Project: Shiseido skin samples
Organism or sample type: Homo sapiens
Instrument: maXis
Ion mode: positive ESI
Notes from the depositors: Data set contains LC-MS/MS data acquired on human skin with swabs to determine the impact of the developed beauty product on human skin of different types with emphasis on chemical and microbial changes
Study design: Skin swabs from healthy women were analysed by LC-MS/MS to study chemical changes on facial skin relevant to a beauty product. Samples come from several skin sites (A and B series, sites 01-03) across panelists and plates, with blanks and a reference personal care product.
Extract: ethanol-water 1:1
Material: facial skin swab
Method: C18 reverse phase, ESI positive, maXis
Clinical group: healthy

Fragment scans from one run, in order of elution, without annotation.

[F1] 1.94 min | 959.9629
MZ;Abundance
158.958;5
458.177;6
581.535;5
622.039;6
648.577;4
790.006;4
808.801;4
833.680;7
836.151;6
959.970;100

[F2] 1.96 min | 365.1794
MZ;Abundance
185.090;6
201.075;9
253.114;7
316.309;3
338.133;2
349.181;5
357.242;7
363.164;9
365.177;100

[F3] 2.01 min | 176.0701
MZ;Abundance
112.992;6
119.036;8
120.953;6
123.047;10
132.041;8
144.105;8
154.058;35
156.972;11
158.976;17
176.070;100

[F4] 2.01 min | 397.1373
MZ;Abundance
219.053;14
237.071;6
259.087;5
263.084;8
284.961;7
301.081;7
307.107;21
349.089;7
351.135;100
352.136;39

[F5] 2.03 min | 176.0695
MZ;Abundance
110.035;28
115.036;27
140.963;45
149.016;15
154.056;41
158.005;23
159.004;26
159.142;26
167.068;19
176.069;100

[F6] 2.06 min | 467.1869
MZ;Abundance
175.142;11
185.010;9
207.054;9
249.078;10
286.063;9
292.089;20
308.061;9
326.925;9
351.134;12
467.185;100

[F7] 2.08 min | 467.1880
MZ;Abundance
139.039;8
231.129;6
296.062;6
321.865;7
347.149;6
351.133;12
373.114;12
464.867;8
465.294;12
467.190;100

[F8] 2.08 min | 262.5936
MZ;Abundance
157.034;25
161.054;27
174.137;23
195.013;22
196.098;31
197.062;27
205.112;24
241.067;22
242.084;43
251.089;100

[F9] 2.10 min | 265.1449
MZ;Abundance
135.084;54
145.075;31
166.086;57
176.082;35
177.011;34
187.135;40
203.036;32
217.140;31
219.081;47
265.148;100

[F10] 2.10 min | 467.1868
MZ;Abundance
110.073;7
171.113;8
256.954;8
359.874;7
370.875;8
373.117;9
408.357;8
448.853;7
464.861;12
467.189;100

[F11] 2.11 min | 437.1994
MZ;Abundance
159.078;5
173.136;6
292.146;6
327.056;5
328.158;4
405.166;6
405.190;6
406.175;5
413.217;6
437.202;100

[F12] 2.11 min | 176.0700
MZ;Abundance
97.969;48
141.045;41
156.976;38
158.006;98
158.958;54
159.966;38
162.003;62
176.070;100

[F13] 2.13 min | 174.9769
MZ;Abundance
157.960;100
158.001;40

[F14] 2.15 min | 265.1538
MZ;Abundance
116.074;12
134.963;10
166.087;12
167.086;12
204.071;13
213.082;10
219.152;10
238.977;13
252.053;10
265.154;100

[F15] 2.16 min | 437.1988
MZ;Abundance
224.100;9
231.113;8
238.141;8
241.132;8
293.003;9
313.387;10
395.157;16
405.174;12
417.213;15
437.200;100

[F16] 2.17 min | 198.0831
MZ;Abundance
101.059;3
140.031;3
154.057;7
167.061;4
169.055;4
174.977;5
176.070;20
181.036;2
194.908;5
198.086;100

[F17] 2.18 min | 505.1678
MZ;Abundance
157.044;27
157.081;48
203.053;47
229.119;27
313.157;37
325.107;24
481.401;28
488.113;34
502.164;26
505.162;100

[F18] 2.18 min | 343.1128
MZ;Abundance
132.101;58
181.045;56
228.114;63
240.956;60
286.069;74
299.737;55
327.096;63
334.014;71
341.169;54
341.257;100

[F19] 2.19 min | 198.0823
MZ;Abundance
123.040;8
125.057;6
130.046;6
141.045;6
145.048;15
154.055;19
174.976;8
176.075;29
178.975;6
198.083;100

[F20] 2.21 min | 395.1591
MZ;Abundance
120.085;64
159.089;71
185.042;100
233.165;91
235.110;65
277.069;69
345.228;59
351.141;82
370.201;73
393.293;73

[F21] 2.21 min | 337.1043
MZ;Abundance
138.067;15
155.109;12
205.154;12
215.059;12
228.076;11
257.141;11
272.886;15
303.851;12
335.131;11
337.103;100

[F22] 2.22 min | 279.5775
MZ;Abundance
158.991;8
169.053;14
185.080;37
209.042;7
259.068;42
268.069;100
269.083;13
277.078;36
277.974;10
278.077;9

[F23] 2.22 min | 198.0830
MZ;Abundance
143.991;4
145.051;5
155.069;4
156.054;5
174.976;12
175.971;4
176.072;14
177.017;4
181.984;4
198.082;100

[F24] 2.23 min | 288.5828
MZ;Abundance
157.089;39
162.024;30
185.016;31
185.081;88
213.044;34
214.050;36
259.063;47
268.069;74
268.156;29
277.074;100

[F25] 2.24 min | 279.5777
MZ;Abundance
185.083;67
186.084;18
203.029;28
209.057;15
211.060;24
232.061;36
259.064;40
268.072;93
269.080;17
277.074;100

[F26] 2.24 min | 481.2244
MZ;Abundance
185.080;5
194.056;3
197.083;6
209.083;5
227.092;11
251.092;3
281.103;3
299.115;3
449.203;3
481.226;100

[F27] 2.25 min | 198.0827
MZ;Abundance
137.057;14
145.016;28
145.049;17
152.106;16
153.089;14
157.976;16
176.066;14
179.048;24
183.047;16
198.083;100

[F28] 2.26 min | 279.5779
MZ;Abundance
153.055;19
170.999;17
185.079;78
197.079;18
223.057;21
224.062;15
259.068;58
260.070;17
268.071;100
277.075;49

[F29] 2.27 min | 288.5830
MZ;Abundance
153.055;9
181.075;10
185.023;15
185.083;46
214.056;11
232.060;15
259.067;48
268.070;100
269.073;9
277.076;97

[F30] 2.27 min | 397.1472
MZ;Abundance
138.098;7
191.040;6
191.068;7
225.116;6
235.087;12
269.144;9
281.113;9
367.142;7
395.166;20
397.148;100

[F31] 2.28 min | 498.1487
MZ;Abundance
115.039;8
133.048;8
185.081;69
186.085;8
209.082;12
227.093;14
259.062;8
281.101;13
317.125;8
498.150;100

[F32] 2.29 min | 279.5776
MZ;Abundance
185.081;25
189.011;8
211.054;9
223.056;14
232.067;7
251.079;8
259.066;29
268.071;100
269.077;10
277.076;25

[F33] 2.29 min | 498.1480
MZ;Abundance
185.081;100
197.080;9
209.082;16
227.096;9
259.067;10
268.071;15
279.045;8
281.103;9
347.139;8
498.148;69

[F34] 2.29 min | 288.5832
MZ;Abundance
157.989;13
186.081;11
188.066;12
241.035;26
258.144;11
268.069;100
268.231;11
270.100;11
277.071;11
277.090;14

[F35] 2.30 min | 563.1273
MZ;Abundance
206.035;25
237.023;25
278.176;26
315.036;44
385.166;59
403.094;26
481.046;35
517.620;28
541.033;28
563.121;100

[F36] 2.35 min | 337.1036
MZ;Abundance
170.993;20
195.082;14
211.097;18
231.023;14
283.068;13
302.881;21
310.914;14
315.115;14
329.346;14
337.107;100

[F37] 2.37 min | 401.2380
MZ;Abundance
129.102;67
133.085;87
178.163;58
216.134;70
239.149;82
251.153;100
253.007;60
306.842;58
320.104;62
357.214;99

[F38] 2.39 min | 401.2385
MZ;Abundance
86.097;18
99.035;16
133.089;15
145.090;15
276.906;15
279.076;20
295.181;16
334.839;14
392.131;14
401.244;100

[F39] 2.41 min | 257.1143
MZ;Abundance
125.096;8
167.066;20
182.071;8
183.112;7
189.075;12
204.082;6
231.119;8
239.141;8
240.062;6
257.115;100

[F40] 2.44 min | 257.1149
MZ;Abundance
86.095;31
114.093;35
139.067;27
162.081;36
175.116;35
202.935;24
204.087;38
236.956;30
237.061;10
257.115;100

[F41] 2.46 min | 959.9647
MZ;Abundance
371.043;20
375.154;19
392.709;29
404.396;19
450.528;20
658.236;31
667.952;25
734.876;21
772.721;25
959.978;100

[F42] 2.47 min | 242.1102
MZ;Abundance
153.089;6
175.029;6
176.075;10
176.907;9
189.043;10
198.084;7
201.791;7
211.086;7
220.095;15
242.108;100

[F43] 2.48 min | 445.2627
MZ;Abundance
120.080;15
123.084;15
133.088;42
145.091;33
189.118;22
207.053;16
217.119;14
337.867;17
370.871;15
445.264;100

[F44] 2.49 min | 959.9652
MZ;Abundance
210.091;43
292.905;51
416.298;54
475.093;52
502.978;40
513.225;44
687.435;54
765.171;41
884.330;44
959.975;100

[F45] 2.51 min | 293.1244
MZ;Abundance
89.060;11
110.031;20
187.062;13
207.055;17
231.050;15
251.086;15
266.055;12
291.135;17
291.157;10
293.124;100

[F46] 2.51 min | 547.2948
MZ;Abundance
171.066;24
194.094;18
241.099;21
259.116;89
303.145;61
340.919;20
347.169;90
391.200;100
392.213;23
515.268;21

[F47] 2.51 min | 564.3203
MZ;Abundance
237.131;33
259.114;30
303.143;68
347.173;100
391.197;46
409.227;32
515.274;45
516.284;36
561.199;80
562.190;42

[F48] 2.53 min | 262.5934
MZ;Abundance
97.028;19
111.045;40
135.087;16
194.947;23
199.113;16
211.893;16
211.953;17
230.083;21
251.092;100
257.935;18

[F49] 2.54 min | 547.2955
MZ;Abundance
197.085;17
237.028;16
250.075;16
259.130;18
303.147;36
347.172;38
367.115;32
385.111;21
499.146;100
500.153;46

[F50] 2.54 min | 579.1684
MZ;Abundance
175.044;8
181.051;5
235.040;4
263.130;4
265.142;5
326.819;7
561.159;4
563.328;4
569.541;4
579.167;100

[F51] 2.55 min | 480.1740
MZ;Abundance
107.050;20
115.039;27
133.051;26
149.097;16
193.063;17
250.079;42
259.080;15
263.125;18
367.109;37
480.175;100

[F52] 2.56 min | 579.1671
MZ;Abundance
181.050;28
199.016;19
205.028;25
219.017;18
337.070;18
348.153;22
485.156;25
499.150;20
563.325;58
579.166;100

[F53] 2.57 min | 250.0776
MZ;Abundance
87.044;7
107.049;11
115.039;5
185.039;3
193.061;28
201.010;6
219.017;7
237.028;6
241.076;4
250.079;100

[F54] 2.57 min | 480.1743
MZ;Abundance
107.048;28
115.040;14
133.050;43
193.065;13
221.051;11
239.061;11
250.078;52
367.106;32
368.110;11
480.173;100

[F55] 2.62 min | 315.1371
MZ;Abundance
138.044;21
142.050;16
154.824;16
189.047;31
199.076;24
207.056;37
219.026;15
282.081;18
299.131;28
315.137;100

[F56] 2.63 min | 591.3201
MZ;Abundance
151.093;25
239.153;25
241.107;33
259.118;32
327.199;28
347.175;31
391.193;100
392.200;31
435.213;24
559.294;53

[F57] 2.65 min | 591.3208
MZ;Abundance
133.086;24
153.051;35
241.104;48
255.835;25
259.123;44
303.144;100
391.197;44
467.419;25
546.071;25
559.288;30

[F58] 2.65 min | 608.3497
MZ;Abundance
177.117;27
181.097;22
259.117;100
303.148;34
329.158;23
367.112;21
446.481;27
527.287;21
559.294;91
605.218;39

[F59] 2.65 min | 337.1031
MZ;Abundance
163.112;15
166.059;26
183.072;16
203.084;24
205.029;17
218.945;18
304.137;16
312.375;17
318.086;20
337.102;100

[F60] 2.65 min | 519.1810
MZ;Abundance
137.993;16
190.052;18
286.035;18
319.937;32
390.897;22
390.940;17
432.947;20
438.211;16
498.491;33
519.186;100

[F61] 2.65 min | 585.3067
MZ;Abundance
230.108;13
235.002;18
300.925;13
332.788;20
398.099;12
522.664;13
551.329;14
567.990;16
583.302;18
585.313;100

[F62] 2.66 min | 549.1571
MZ;Abundance
193.083;13
256.067;17
307.098;15
339.128;36
371.149;53
372.200;14
429.035;14
533.321;30
543.526;13
549.163;100

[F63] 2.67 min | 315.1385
MZ;Abundance
97.028;16
149.059;16
160.061;15
225.089;17
237.093;15
266.093;15
288.088;14
294.918;19
304.083;13
315.139;100

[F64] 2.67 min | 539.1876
MZ;Abundance
137.060;21
181.051;30
199.061;15
343.104;21
375.106;17
385.099;16
392.333;17
511.102;18
521.656;19
539.187;100

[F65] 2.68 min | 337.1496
MZ;Abundance
151.040;3
237.091;4
258.050;3
294.089;3
298.084;3
300.175;4
304.155;4
313.159;4
318.906;4
337.153;100

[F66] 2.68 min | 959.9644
MZ;Abundance
391.387;13
499.157;14
523.074;16
557.922;14
593.884;14
657.349;20
701.753;11
813.646;13
910.287;15
959.968;100

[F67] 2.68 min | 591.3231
MZ;Abundance
153.055;36
259.120;28
303.145;100
343.115;25
347.176;91
347.261;37
348.169;27
349.210;26
391.201;39
561.308;24

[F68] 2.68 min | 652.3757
MZ;Abundance
133.086;47
177.110;29
259.115;44
303.145;40
304.149;44
347.172;86
391.200;33
435.222;48
603.330;100
652.372;97

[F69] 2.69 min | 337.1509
MZ;Abundance
144.951;7
160.058;19
176.101;6
213.046;7
216.081;7
219.094;7
291.740;8
305.150;9
315.138;8
337.150;100

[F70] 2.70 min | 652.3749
MZ;Abundance
197.081;43
241.106;43
249.112;49
303.142;57
347.173;45
435.229;100
479.248;45
603.334;50
604.324;54
652.375;85

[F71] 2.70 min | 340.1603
MZ;Abundance
167.070;17
187.075;25
189.091;17
249.109;41
271.045;15
320.101;100
321.118;15
329.108;78
338.154;29
340.162;90

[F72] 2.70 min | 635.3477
MZ;Abundance
153.055;51
241.108;48
259.115;33
285.135;81
304.142;35
347.171;100
391.195;99
435.222;78
479.265;36
603.321;35

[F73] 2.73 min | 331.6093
MZ;Abundance
158.995;15
167.071;24
177.005;30
249.111;39
271.048;19
283.047;20
295.093;15
311.096;15
320.100;100
329.105;71

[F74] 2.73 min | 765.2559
MZ;Abundance
249.116;11
251.131;9
265.082;7
268.129;8
320.105;10
602.198;10
603.739;10
604.200;12
605.220;10
765.255;100

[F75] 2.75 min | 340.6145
MZ;Abundance
89.061;24
151.116;28
181.047;100
195.124;38
239.144;52
320.097;60
320.207;23
323.135;34
329.100;26
329.129;27

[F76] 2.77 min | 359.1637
MZ;Abundance
129.055;14
153.055;7
173.081;8
181.050;11
193.065;13
251.076;7
262.101;7
299.127;8
343.148;10
359.165;100

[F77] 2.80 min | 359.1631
MZ;Abundance
115.038;5
130.053;7
160.059;5
166.090;5
202.092;7
217.104;13
277.095;10
301.098;5
330.179;5
359.165;100

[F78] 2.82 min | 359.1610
MZ;Abundance
153.054;14
160.058;11
179.065;15
189.043;9
217.103;13
233.074;13
277.096;13
331.954;11
339.371;9
359.164;100

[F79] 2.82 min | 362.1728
MZ;Abundance
109.028;13
167.070;47
181.046;18
283.173;17
309.930;13
313.667;18
329.147;14
343.096;13
360.168;18
362.170;100

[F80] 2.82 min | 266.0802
MZ;Abundance
159.079;10
170.077;11
172.048;9
187.074;9
188.082;8
193.041;9
205.043;9
225.144;8
234.048;10
249.113;100

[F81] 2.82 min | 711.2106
MZ;Abundance
249.117;80
278.154;72
443.808;70
498.670;73
564.654;85
599.217;74
624.018;82
691.285;76
709.301;100
711.203;72

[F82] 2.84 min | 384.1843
MZ;Abundance
160.055;4
173.078;8
249.114;5
261.134;5
296.088;4
325.063;4
347.069;4
381.683;15
382.174;10
384.186;100

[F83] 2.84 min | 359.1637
MZ;Abundance
179.063;18
181.072;14
207.053;29
233.068;23
236.854;14
240.163;21
303.139;19
304.103;12
347.180;20
359.164;100

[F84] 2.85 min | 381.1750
MZ;Abundance
89.059;16
125.114;16
171.068;17
207.064;17
217.104;14
232.104;17
233.124;19
305.155;23
365.160;13
381.176;100

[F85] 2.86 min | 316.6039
MZ;Abundance
128.986;22
151.040;20
170.992;22
181.049;21
187.072;23
197.009;25
249.111;38
296.086;22
305.097;85
314.098;100

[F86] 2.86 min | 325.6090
MZ;Abundance
128.990;16
204.982;21
249.112;67
271.050;15
305.104;48
305.173;13
306.102;17
314.103;100
318.096;13
323.107;15

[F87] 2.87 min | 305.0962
MZ;Abundance
128.983;34
167.072;90
181.048;61
190.047;31
249.111;35
258.084;33
269.103;33
272.072;41
283.046;64
305.098;100

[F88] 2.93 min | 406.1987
MZ;Abundance
109.064;4
147.001;4
215.074;6
293.078;4
349.153;4
370.375;4
386.835;4
403.695;6
404.197;9
406.199;100

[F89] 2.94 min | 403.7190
MZ;Abundance
129.048;50
164.031;42
177.115;50
183.099;43
189.039;49
285.140;41
305.153;83
383.261;59
387.175;56
401.160;100

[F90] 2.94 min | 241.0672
MZ;Abundance
157.017;21
183.123;5
183.184;9
184.107;32
194.908;17
197.117;16
241.068;100

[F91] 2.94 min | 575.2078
MZ;Abundance
89.060;38
136.075;38
173.077;43
219.019;54
257.028;35
487.456;37
553.077;58
572.790;36
573.190;35
575.206;100

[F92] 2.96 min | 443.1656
MZ;Abundance
187.071;15
262.917;16
267.163;17
354.100;19
362.961;16
392.254;15
414.072;18
419.132;14
426.178;23
443.166;100

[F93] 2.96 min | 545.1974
MZ;Abundance
133.086;8
157.080;8
181.051;8
205.007;8
369.397;10
406.903;8
420.664;9
507.509;8
516.972;11
545.199;100

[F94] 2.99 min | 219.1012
MZ;Abundance
141.069;6
158.069;8
159.057;8
174.063;14
181.986;5
183.009;9
189.092;11
195.020;6
200.988;6
219.101;100

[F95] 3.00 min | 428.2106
MZ;Abundance
89.060;7
133.083;12
137.058;8
261.126;11
267.151;7
303.157;12
351.163;7
391.119;8
391.200;17
428.210;100

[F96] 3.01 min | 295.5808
MZ;Abundance
137.060;100
143.093;56
171.049;49
181.050;78
212.060;51
236.079;49
245.048;46
255.036;47
266.953;48
288.032;56

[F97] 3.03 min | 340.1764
MZ;Abundance
158.999;21
181.045;15
222.084;11
230.098;13
240.084;12
288.095;22
297.098;18
315.120;11
338.108;12
340.176;100

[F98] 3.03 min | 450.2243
MZ;Abundance
171.069;10
217.103;11
224.029;9
261.130;9
275.133;10
347.165;14
407.061;9
435.258;11
447.723;9
450.223;100

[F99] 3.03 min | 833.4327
MZ;Abundance
303.097;2
398.137;3
577.232;7
603.034;3
646.691;3
686.001;3
705.396;2
766.369;3
831.343;3
833.434;100

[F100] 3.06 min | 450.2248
MZ;Abundance
87.044;15
217.107;16
239.154;18
285.105;17
304.144;19
393.212;19
425.682;14
447.715;36
447.770;13
450.223;100
